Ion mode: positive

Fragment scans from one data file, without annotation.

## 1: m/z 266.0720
{85.0283, 42}; {113.1073, 118}; {127.1429, 1000}; {128.1464, 68}.

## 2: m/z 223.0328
{144.1013, 421}; {179.1204, 1000}.

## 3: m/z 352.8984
{61.0843, 539}; {64.9773, 371}; {87.0449, 629}; {90.9765, 429}; {137.0576, 343}; {187.1481, 801}; {279.1198, 447}; {279.1563, 410}; {295.1510, 423}; {295.1866, 1000}.

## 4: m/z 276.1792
{202.1229, 90}; {214.1226, 1000}; {276.1782, 381}.

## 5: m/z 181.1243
{80.0494, 19}; {81.0528, 40}; {101.0788, 13}; {102.0764, 12}; {181.1245, 1000}.

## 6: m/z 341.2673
{58.0650, 99}; {81.0582, 99}; {85.0285, 60}; {89.0594, 103}; {103.0867, 61}; {168.8568, 59}; {205.1024, 66}; {226.1911, 69}; {249.1853, 107}; {341.2661, 1000}.

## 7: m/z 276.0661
{89.0786, 56}; {177.1221, 89}; {199.0990, 75}; {214.1225, 1000}; {234.1310, 92}; {276.0660, 909}.

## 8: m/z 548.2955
{114.0910, 37}; {171.1164, 16}; {375.1773, 30}; {548.2929, 1000}.

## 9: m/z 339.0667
{62.9818, 72}; {72.9367, 64}; {99.1165, 53}; {140.9869, 56}; {176.9852, 54}; {181.0827, 86}; {203.0101, 1000}; {221.0071, 310}; {278.0384, 41}; {322.1007, 99}.

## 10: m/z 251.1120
{79.0536, 528}; {107.0856, 293}; {121.0667, 354}; {123.1173, 775}; {145.1002, 680}; {161.0015, 391}; {210.0027, 408}; {215.1791, 900}; {233.1003, 1000}; {251.1121, 958}.

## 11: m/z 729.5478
{59.0604, 1000}; {167.0710, 40}.

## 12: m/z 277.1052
{99.0437, 1000}.

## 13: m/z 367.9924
{105.0419, 416}; {122.9375, 317}; {185.9617, 247}; {188.9986, 500}; {207.9903, 451}; {222.0844, 178}; {237.0880, 253}; {264.9880, 708}; {324.0003, 598}; {326.9680, 1000}.

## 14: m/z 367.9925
{105.0433, 623}; {107.0576, 754}; {145.0642, 333}; {219.0057, 377}; {220.9992, 1000}; {236.0210, 610}; {264.9909, 625}; {281.9919, 494}; {285.0188, 422}; {311.2635, 308}.

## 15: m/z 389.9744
{157.0927, 233}; {179.9719, 155}; {204.9406, 160}; {235.0151, 174}; {273.9625, 1000}; {279.0027, 239}; {288.9244, 157}; {301.9931, 404}; {313.1317, 135}; {345.9845, 121}.

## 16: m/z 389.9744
{114.0962, 353}; {185.1327, 653}; {204.9405, 768}; {208.0051, 716}; {229.9804, 526}; {232.9990, 465}; {251.9923, 637}; {273.9623, 957}; {279.0039, 1000}; {345.9841, 728}.

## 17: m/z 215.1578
{159.1166, 431}; {182.0716, 1000}.

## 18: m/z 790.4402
{53.0388, 478}; {57.0333, 415}; {57.0699, 1000}; {89.0597, 906}; {214.1185, 336}; {703.1054, 881}.

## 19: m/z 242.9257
{117.0913, 1000}; {133.1008, 813}.

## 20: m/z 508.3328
{144.9955, 464}; {193.1206, 784}; {322.0785, 551}; {446.3352, 1000}.

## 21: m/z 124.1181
{77.1089, 194}; {78.1123, 691}; {124.1179, 1000}.

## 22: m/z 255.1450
{72.9371, 455}; {110.1056, 716}; {128.8646, 626}; {134.9567, 510}; {139.0669, 621}; {171.1166, 731}; {173.0196, 533}; {199.0484, 1000}; {201.0112, 658}; {223.9810, 452}.

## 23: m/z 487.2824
{107.0498, 354}; {109.1016, 542}; {119.0853, 834}; {199.1052, 1000}.

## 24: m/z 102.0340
{61.0105, 442}; {74.0962, 1000}.

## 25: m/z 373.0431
{84.0446, 528}; {96.0553, 365}; {109.0250, 450}; {155.9728, 286}; {226.9730, 1000}; {245.0378, 427}; {294.0159, 599}; {300.0264, 298}; {312.0275, 477}; {355.0305, 673}.

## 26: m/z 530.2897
{57.0331, 603}; {65.0390, 643}; {95.0850, 437}; {103.0394, 863}; {117.0697, 382}; {133.1007, 458}; {157.0492, 358}; {184.0735, 1000}; {209.9375, 505}; {248.1641, 504}.

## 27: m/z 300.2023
{59.0602, 246}; {89.0600, 1000}; {133.0930, 130}.

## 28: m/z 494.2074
{71.0859, 357}; {89.0623, 150}; {90.0632, 92}; {112.8959, 1000}; {262.8643, 147}; {309.1928, 932}; {476.3642, 500}.

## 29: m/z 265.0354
{83.0603, 301}; {111.0811, 1000}; {148.0867, 628}; {205.1947, 750}; {219.1379, 669}.

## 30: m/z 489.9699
{60.0745, 323}; {73.0467, 1000}; {121.1011, 467}; {297.9916, 342}; {335.3550, 525}; {347.8903, 329}; {393.8031, 448}; {399.8997, 347}; {400.9850, 666}; {401.9876, 628}.

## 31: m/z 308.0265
{250.9679, 67}; {266.9993, 1000}; {268.9786, 203}; {285.0097, 690}.

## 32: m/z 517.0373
{62.9817, 103}; {92.0169, 45}; {181.0275, 1000}; {255.9560, 73}; {290.9579, 101}; {309.0763, 73}; {318.9255, 42}; {355.0020, 185}; {380.9620, 176}; {398.9367, 63}.

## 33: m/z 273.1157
{59.0602, 417}; {71.0603, 437}; {84.0815, 588}; {191.1096, 738}; {227.1434, 283}; {228.0532, 1000}.

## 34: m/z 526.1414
{57.0699, 46}; {89.0598, 279}; {211.0503, 87}; {429.1553, 1000}; {429.2225, 90}; {447.1657, 490}.

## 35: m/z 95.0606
{78.0339, 20}; {91.0539, 12}; {95.0604, 1000}.

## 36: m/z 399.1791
{89.0600, 733}; {95.0215, 579}; {181.0844, 576}; {219.1734, 872}; {248.0493, 787}; {250.7590, 490}; {257.2663, 471}; {357.1493, 496}; {371.1947, 800}; {399.1771, 1000}.

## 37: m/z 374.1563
{255.2323, 1000}.

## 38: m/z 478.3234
{85.1012, 70}; {103.0707, 67}; {132.0575, 21}; {362.1735, 27}; {478.3221, 1000}.

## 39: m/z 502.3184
{83.0493, 607}; {95.0857, 736}; {119.0850, 612}; {135.0800, 1000}; {155.0702, 997}; {187.0745, 844}.

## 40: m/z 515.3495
{56.0495, 297}; {59.0602, 1000}; {296.1936, 136}.

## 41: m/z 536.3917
{73.0459, 113}; {91.0579, 179}; {192.0142, 83}; {221.0838, 133}; {271.3290, 80}; {281.0502, 1000}; {299.0623, 140}; {300.0641, 99}; {332.0587, 168}; {341.0168, 87}.

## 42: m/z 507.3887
{99.0552, 1000}; {151.0747, 420}; {157.0972, 297}; {195.0798, 966}.

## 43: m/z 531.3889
{59.0603, 59}; {70.0652, 82}; {81.0697, 70}; {89.0601, 61}; {102.0115, 26}; {119.0853, 89}; {531.3871, 1000}.

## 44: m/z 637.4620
{59.0491, 337}; {59.0605, 911}; {85.0392, 370}; {269.1161, 894}; {448.2841, 1000}; {560.1505, 396}.

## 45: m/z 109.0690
{63.0632, 1000}; {91.0581, 291}; {109.0709, 713}.

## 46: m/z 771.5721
{60.0807, 42}; {86.0964, 209}; {124.9997, 88}; {184.0733, 1000}; {185.0767, 106}.

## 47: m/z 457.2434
{73.0285, 554}; {123.0416, 956}; {142.9389, 486}; {161.0993, 845}; {204.1024, 632}; {223.0950, 922}; {225.0962, 601}; {241.1276, 494}; {268.1636, 1000}; {440.1094, 573}.

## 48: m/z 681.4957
{59.0604, 427}; {80.0498, 1000}; {85.1010, 808}; {89.0597, 925}; {121.1008, 511}; {124.0808, 657}; {133.0875, 766}; {180.1214, 433}; {230.2480, 494}; {523.4298, 635}.

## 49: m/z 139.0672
{56.9422, 291}; {70.9579, 18}; {72.9372, 100}; {88.9318, 23}; {97.9691, 99}; {100.9432, 41}; {113.9655, 80}; {139.0671, 1000}.

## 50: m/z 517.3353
{59.0602, 1000}; {133.0853, 203}; {137.0576, 113}; {276.1203, 205}.

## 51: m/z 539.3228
{69.0331, 345}; {121.1014, 370}; {133.0647, 194}; {159.0814, 500}; {225.1281, 497}; {261.0913, 1000}; {271.1328, 466}.

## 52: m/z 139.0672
{54.0336, 30}; {96.0781, 57}; {98.0970, 35}; {109.1012, 42}; {122.0709, 58}; {139.0685, 1000}.

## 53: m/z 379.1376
{82.9451, 52}; {101.0594, 87}; {149.1344, 61}; {152.1064, 49}; {175.0014, 58}; {228.9525, 43}; {243.2314, 127}; {249.0529, 62}; {335.2332, 63}; {379.1374, 1000}.

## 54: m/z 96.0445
{53.9971, 25}; {54.9942, 28}; {55.0290, 70}; {79.0289, 16}; {96.0444, 1000}.

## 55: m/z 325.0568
{50.0147, 93}; {62.0601, 54}; {117.0849, 354}; {173.8696, 56}; {208.9777, 1000}; {211.9898, 113}; {213.1270, 53}; {226.9883, 120}; {289.0829, 117}; {307.0976, 84}.

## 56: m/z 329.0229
{80.9477, 908}; {83.0490, 659}; {83.0858, 733}; {87.0439, 410}; {107.0853, 661}; {116.0706, 607}; {128.0730, 581}; {168.1022, 983}; {269.1535, 1000}; {276.1950, 566}.

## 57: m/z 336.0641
{52.0183, 47}; {60.0445, 47}; {122.0963, 52}; {258.0328, 215}; {286.0273, 1000}.

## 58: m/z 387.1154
{57.0703, 72}; {102.0118, 154}; {162.9911, 361}; {215.0253, 102}; {242.1393, 131}; {274.1232, 111}; {275.1156, 1000}; {293.0734, 421}; {311.0825, 194}; {387.1164, 377}.

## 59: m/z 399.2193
{55.0550, 681}; {102.0630, 328}; {123.0803, 626}; {171.1017, 281}; {195.0741, 877}; {205.1100, 444}; {383.2131, 1000}.

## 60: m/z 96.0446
{54.0340, 19}; {74.0964, 46}; {96.0442, 1000}.
